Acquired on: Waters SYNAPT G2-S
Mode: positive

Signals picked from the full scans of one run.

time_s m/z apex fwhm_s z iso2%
526 331.153 4.5e2 11 - -
526 105.946 3.1e2 15 - -
526 312.325 2.1e2 33 - -
528 101.053 3.2e2 10 - -
528 296.015 3.1e2 21 - -
528 172.972 3.1e2 26 - -
528 269.100 2.3e2 17 - -
528 218.103 2.0e2 14 - -
528 267.062 2.0e2 15 - -
528 176.924 1.7e2 17 - -
531 184.880 2.9e2 22 - -
531 240.090 2.4e2 24 - -
531 276.199 2.1e2 15 - -
531 181.117 1.7e2 14 - -
531 331.214 1.7e2 13 - -
532 217.951 3.2e2 13 - -
532 163.107 2.4e2 12 - -
532 387.236 2.1e2 7 - -
532 309.186 1.9e2 17 - -
534 161.072 3.6e2 26 - -
534 145.029 2.3e2 42 - -
534 293.109 2.0e2 19 - -
534 216.125 1.4e2 14 - -
534 281.096 1.2e2 15 - -
534 179.060 3.5e2 38 - -
534 91.014 3.3e2 17 - -
534 201.107 3.1e2 10 - -
534 357.172 2.7e2 26 - -
534 149.017 2.6e2 14 - -
534 215.035 2.2e2 8 - -
534 135.986 2.0e2 63 - -
534 312.329 1.9e2 19 - -
535 203.103 1.9e2 13 - -
537 190.928 4.8e2 12 - -
537 103.948 4.4e2 13 - -
537 127.025 3.9e2 26 - -
537 251.122 3.3e2 29 - -
537 192.944 2.7e2 13 - -
537 179.083 2.7e2 23 - -
537 121.040 2.3e2 13 - -
